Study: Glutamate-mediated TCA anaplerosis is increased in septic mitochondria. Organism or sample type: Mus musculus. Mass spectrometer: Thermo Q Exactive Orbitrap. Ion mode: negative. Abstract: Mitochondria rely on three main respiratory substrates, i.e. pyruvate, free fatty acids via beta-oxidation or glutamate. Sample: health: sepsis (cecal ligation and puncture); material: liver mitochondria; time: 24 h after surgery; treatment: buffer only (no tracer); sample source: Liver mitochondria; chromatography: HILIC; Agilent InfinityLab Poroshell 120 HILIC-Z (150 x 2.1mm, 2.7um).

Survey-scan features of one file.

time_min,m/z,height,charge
30.66,566.481,6.6e5,1
30.67,272.224,1.4e6,1
30.67,443.387,3.0e5,1
30.68,563.506,1.9e6,1
30.68,429.335,4.0e5,-
30.69,585.488,8.3e5,1
30.69,168.176,2.9e5,-
30.69,354.227,2.6e5,-
30.69,339.328,2.3e5,1
30.69,349.237,2.2e5,-
30.70,613.525,1.2e6,1
30.70,621.306,7.8e5,1
30.70,627.540,4.5e5,-
30.70,70.314,2.9e5,-
30.70,366.227,2.3e5,-
30.71,727.609,5.1e5,1
30.72,478.296,5.2e5,-
30.72,571.291,2.3e5,-
30.72,282.246,2.1e5,-
30.73,344.281,3.0e5,-
30.74,335.258,2.6e5,-
30.75,125.097,3.7e6,1
30.75,569.481,3.4e6,1
30.75,319.229,2.0e6,1
30.75,203.129,1.1e6,1
30.75,343.229,9.7e5,1
30.75,347.245,9.3e5,1
30.75,143.108,4.6e5,-
30.75,377.232,2.5e5,-
30.75,323.200,8.9e5,1
30.79,337.287,2.9e5,-
30.80,550.461,2.6e5,1
30.80,397.309,2.2e5,-
30.81,269.213,3.9e6,1
30.82,327.255,3.4e5,1
30.83,297.244,2.9e6,1
30.83,526.461,3.9e5,-
30.83,357.313,2.5e5,-
30.83,512.445,1.9e5,-
30.83,653.303,1.9e5,1
30.84,413.376,3.0e6,1
30.84,458.406,3.7e5,-
30.84,533.290,3.6e5,1
30.84,353.217,3.5e5,-
30.84,403.196,1.9e5,-
30.85,463.290,2.3e5,1
30.87,271.229,2.9e6,-
30.87,337.206,1.9e6,1
30.87,340.204,1.9e6,-
30.87,457.403,1.2e6,-
30.87,362.238,1.2e6,1
30.89,371.293,2.6e5,-
30.90,301.161,6.7e5,1
30.90,621.306,3.3e5,1
30.90,345.244,2.9e5,1
30.90,441.287,2.8e5,1
30.91,597.306,2.9e5,1
30.94,249.187,1.8e6,1
30.95,487.413,2.1e5,-
30.96,337.312,2.0e6,1
30.96,331.268,1.3e6,-
30.96,496.270,9.9e5,1
30.96,557.291,3.4e5,1
30.97,344.282,1.9e5,-
30.98,386.238,5.6e5,1
30.98,339.215,2.4e5,-
31.00,299.260,1.3e6,1
31.01,422.329,1.9e6,-
31.01,299.235,1.6e6,1
31.01,421.204,7.5e5,1
31.01,150.002,6.3e5,-
31.01,323.260,2.8e5,-
31.01,500.409,2.4e5,1
31.01,214.190,1.8e5,-
31.02,434.239,3.2e6,1
31.02,483.275,2.8e6,1
31.02,415.356,1.9e6,1
31.02,355.265,3.9e5,1
31.02,440.387,3.0e5,-
31.03,413.376,2.4e6,1
31.03,428.282,3.8e5,-
31.03,272.224,3.3e5,-
31.04,213.187,1.2e6,-
31.04,240.234,6.0e5,1
31.04,423.332,5.4e5,1
31.04,447.253,2.0e5,-
31.04,257.224,1.8e5,-
31.04,346.288,1.8e5,-
31.05,458.239,3.4e5,1
31.05,339.212,3.3e5,-
31.05,429.287,2.3e5,-
31.07,441.266,4.0e5,1
31.07,353.232,2.9e5,-
31.08,335.246,2.5e6,1
31.08,381.233,1.1e6,1
31.08,468.285,3.3e5,1
31.08,236.178,2.0e5,-
31.09,455.330,2.3e6,1
31.09,401.132,4.4e5,1
31.09,461.154,2.1e5,-
31.10,400.308,2.2e5,-
31.11,307.190,3.8e5,-
31.11,283.240,2.2e5,-
31.12,226.190,1.6e6,1
31.12,269.250,1.3e6,1
31.12,142.124,3.2e5,-
31.12,332.272,2.4e5,-
31.12,238.344,2.3e5,-
31.12,277.182,2.2e5,-
31.13,321.245,9.6e5,1
31.13,599.361,3.4e5,1
31.13,554.529,2.7e5,1
31.13,460.254,1.9e5,-
31.14,597.306,2.2e6,1
31.14,388.254,8.6e5,1
31.14,443.387,2.0e5,1
31.14,653.302,2.0e5,1
31.18,323.170,3.3e5,1
31.19,345.244,2.9e6,1
31.19,269.261,9.0e5,1
31.20,582.380,9.0e5,1
31.20,580.364,3.1e5,-
31.20,403.319,2.0e5,-
31.22,425.259,3.3e5,1
31.23,428.351,6.6e5,1
31.23,368.330,5.7e5,1
31.23,150.002,2.4e5,-
31.24,213.187,2.7e6,1
31.25,220.148,4.4e5,1
31.25,559.306,3.6e5,1
31.25,415.308,2.5e5,-
31.26,367.233,3.5e5,1
31.26,407.329,2.0e5,1
31.28,509.291,3.5e5,1
31.28,301.167,3.0e5,-
31.28,422.340,1.9e5,-
31.29,526.461,5.0e5,-
31.30,417.212,5.9e5,1
31.30,316.148,3.1e5,1
31.31,469.286,1.9e5,-
31.33,346.251,2.8e5,-
31.34,295.229,5.7e5,1
31.34,299.271,2.3e5,1
31.35,415.356,2.3e6,1
31.35,417.335,8.2e5,1
31.35,257.224,2.2e5,-
31.36,225.198,2.1e5,-
31.38,374.283,3.6e5,1
31.40,585.306,4.2e5,1
31.40,301.161,1.5e6,1
31.41,341.271,2.0e5,-
31.43,331.266,3.0e6,1
31.43,440.351,2.6e5,1
31.44,621.402,3.3e5,1
31.46,321.212,5.2e5,1
31.46,248.203,2.9e5,-
31.48,275.203,8.8e5,1
31.48,379.248,3.2e5,1
31.50,430.356,2.3e5,-
31.51,311.260,2.5e5,-
31.52,353.217,5.0e5,1
31.54,392.294,1.2e6,-
31.54,446.293,1.0e6,1
31.54,393.287,2.4e5,-
31.54,285.244,2.0e5,-
31.55,443.303,5.6e5,1
31.55,487.413,3.5e5,1
31.56,425.376,1.4e6,1
31.56,400.287,3.0e5,1
31.58,485.434,3.7e5,1
31.58,346.288,2.8e5,-
31.58,454.298,2.0e5,-
31.58,605.466,1.9e5,1
31.59,496.414,3.0e5,1
31.61,333.206,2.6e5,-
31.61,299.203,2.0e5,-
31.66,346.288,2.6e5,-
31.67,599.322,5.0e5,1
31.67,371.318,4.1e5,1
31.68,355.298,1.4e6,-
31.68,583.327,2.7e5,1
31.68,381.248,2.0e5,-
31.69,266.213,3.4e5,1
31.69,357.313,2.2e5,1
31.69,114.093,1.9e5,-
31.70,313.239,2.9e5,-
31.71,254.250,4.6e6,1
31.71,509.396,8.7e5,1
31.71,759.664,6.9e5,1
31.71,212.166,6.4e5,1
31.72,156.013,9.6e5,-
31.72,125.097,8.4e5,-
31.72,773.680,4.0e5,1
31.73,873.748,6.3e5,1
31.74,417.335,4.8e5,1
31.74,299.260,3.6e5,1
31.74,225.198,1.9e5,-
31.75,269.249,3.8e6,-
31.75,356.301,3.2e5,-
31.77,283.276,1.3e6,1
31.78,494.435,3.2e5,1
31.79,269.250,3.9e6,1
31.79,554.456,5.1e5,1
31.80,441.205,6.7e5,1
31.82,269.249,3.8e6,-
31.82,415.319,2.9e5,-
31.82,359.297,2.0e5,1
31.85,239.202,8.5e5,1
31.85,568.544,4.1e5,1
31.86,227.202,1.7e6,1
31.87,240.234,1.9e6,1
31.87,253.366,1.6e6,-
31.87,303.234,1.0e6,1
31.87,745.649,4.5e5,1
31.87,495.380,3.5e5,1
31.87,347.260,3.3e5,1
31.88,859.733,3.5e5,1
31.88,338.271,2.0e5,-
31.89,309.187,6.2e5,1
31.89,371.329,4.4e5,1
31.89,111.082,2.3e5,-
31.90,252.359,1.7e6,-
31.90,415.356,4.8e5,1
31.90,426.303,2.3e5,1
31.91,418.379,3.2e5,-
31.92,336.375,2.1e6,1
31.92,223.029,6.7e5,-
31.92,239.061,5.2e5,-
31.92,586.648,5.2e5,1
31.92,335.369,5.1e5,-
31.92,277.218,3.6e5,1
31.92,700.732,3.3e5,1
31.92,509.751,3.1e5,1
31.92,314.393,2.5e5,-
31.92,600.663,2.1e5,1
31.92,323.260,3.8e5,1
31.93,869.607,2.8e5,-
31.93,251.353,2.4e5,-
31.94,254.380,3.0e5,-
31.95,465.306,2.2e5,1
31.95,485.434,1.9e5,1
31.96,390.270,9.2e5,1
31.96,681.324,6.3e5,1
31.97,846.611,2.4e5,-
32.02,283.276,1.7e6,1
32.02,241.218,1.4e6,1
32.04,469.439,1.3e6,1
32.05,761.581,2.6e6,-
32.05,392.318,2.6e5,1
32.05,673.563,2.1e5,-
32.06,559.478,2.4e5,1
32.07,309.206,1.2e6,1
32.08,524.301,3.8e6,1
32.08,391.209,1.9e5,-
32.09,788.543,4.9e5,-
32.10,762.584,1.2e6,-
32.10,866.589,5.5e5,-
32.11,819.593,1.3e6,-
32.11,446.359,2.2e5,-
32.11,416.318,1.8e5,1
32.12,325.218,4.0e6,1
32.12,448.320,1.3e6,1
32.13,388.298,4.3e6,1
32.14,415.356,1.4e6,1
32.14,339.303,6.8e5,1
32.14,469.403,6.4e5,1
32.15,345.243,2.0e5,-
32.16,845.607,7.3e5,-
32.16,389.269,1.9e5,-
32.18,302.222,4.6e6,-
32.18,489.279,4.6e5,1
32.19,528.477,3.7e5,-
32.20,383.222,7.5e5,1
32.20,633.493,3.0e5,1
32.20,747.579,1.9e5,1
32.21,303.225,5.3e5,-
32.21,459.328,2.7e5,1
32.21,357.313,1.9e5,-
32.22,381.206,3.6e5,1
32.24,457.403,1.4e6,1
32.24,397.381,2.2e5,1
32.24,631.478,2.0e5,1
32.24,433.358,2.0e5,1
32.24,695.485,1.9e5,-
32.25,355.298,1.2e6,1
32.25,297.281,3.1e5,-
32.26,609.494,3.3e5,-
32.26,723.578,2.3e5,1
32.27,359.221,9.6e5,1
32.29,473.284,3.4e6,1
32.29,297.244,5.7e5,1
32.29,289.218,2.6e5,-
32.30,277.210,2.3e5,-
32.32,254.250,3.8e6,-
32.32,125.097,6.7e5,-
32.33,759.664,6.4e5,1
32.33,773.680,4.1e5,1
32.34,509.396,4.4e5,1
32.35,524.280,2.8e6,-
32.35,873.748,6.9e5,1
32.35,467.302,2.4e5,1
32.35,352.287,2.1e5,1
32.38,500.280,2.1e6,1
32.38,525.284,8.0e5,-
32.39,265.218,6.9e5,1
32.39,455.387,1.9e5,1
32.40,110.976,4.3e6,-
32.40,383.176,9.7e5,1
32.40,323.155,7.5e5,-
32.40,108.996,1.9e5,-
32.43,327.234,3.7e5,1
32.45,110.976,3.0e6,-
32.45,123.012,2.5e5,-
32.46,840.573,2.5e6,-
32.46,171.103,6.8e5,1
32.46,443.387,1.9e5,-
32.48,487.413,3.1e5,1
32.49,346.288,2.9e5,-
32.50,489.279,2.6e5,1
32.51,254.221,3.0e6,-
32.51,476.280,9.4e5,-
32.51,824.579,8.7e5,-
32.51,626.348,5.3e5,-
32.53,299.260,1.8e6,1
32.54,368.318,3.3e5,1
32.55,481.334,3.2e5,1
32.55,142.124,2.6e5,-
32.55,477.283,2.4e5,-
32.55,267.245,2.1e5,-
32.55,699.579,7.2e5,1
32.55,602.348,4.2e5,-
32.56,335.221,2.6e6,-
32.56,585.494,9.0e5,1
32.56,507.444,5.6e5,1
32.56,599.509,4.7e5,1
32.56,825.582,4.3e5,-
32.56,864.573,3.9e5,-
32.56,387.324,2.1e5,-
32.58,529.426,3.2e5,1
32.59,336.225,5.0e5,-
32.59,475.345,4.5e5,1
32.59,469.403,2.2e5,-
32.59,627.351,2.1e5,-
32.60,417.225,3.1e5,1
32.61,307.226,3.4e5,1
32.61,367.359,2.0e5,-
32.62,253.227,2.7e5,-
32.62,413.376,2.3e5,-
32.63,842.590,1.4e6,1
32.63,841.577,1.3e6,-
32.63,763.586,3.1e5,-
32.64,844.604,1.5e6,-
32.65,818.590,2.6e6,-
32.66,457.403,1.3e6,1
32.66,738.508,3.8e5,-
32.66,585.343,2.4e5,1
32.70,241.218,3.3e6,1
32.70,603.355,4.9e5,1
32.72,578.348,1.2e6,-
32.72,865.576,2.3e5,-
32.74,241.218,3.4e6,-
32.76,506.381,1.3e6,-
32.76,579.352,3.7e5,-
32.76,820.596,3.7e5,-
32.76,764.523,3.5e5,-
32.78,355.298,6.5e5,1
32.79,345.284,1.8e6,1
32.79,446.359,3.2e5,-
32.80,295.265,5.7e5,1
32.80,463.330,4.6e5,-
32.81,331.268,1.8e6,1
32.82,505.377,4.6e6,-
32.82,816.574,4.0e6,1
32.82,405.306,3.1e6,1
32.82,722.513,2.0e6,1
32.82,529.465,6.2e5,1
32.82,792.575,2.5e5,-
32.82,697.439,2.4e5,1
32.82,605.466,2.4e5,-
32.83,445.355,1.3e6,-
32.84,328.237,3.5e6,-
32.84,579.392,2.0e5,-
32.85,369.277,6.8e5,1
32.86,402.314,1.6e6,1
32.86,462.335,4.8e5,1
32.86,507.374,2.6e5,-
32.86,838.558,5.4e5,-
32.89,730.552,2.6e5,-
32.90,327.244,1.6e6,1
32.90,327.252,3.2e5,-
32.90,487.344,2.6e5,-
32.90,789.547,2.5e5,-
32.90,385.193,2.0e5,-
32.91,283.244,3.2e6,1
32.91,605.407,4.4e5,1
32.92,677.456,3.5e6,1
32.92,659.508,2.1e6,1
32.92,72.833,7.9e5,-
32.92,412.212,6.5e5,-
32.92,72.832,4.2e5,-
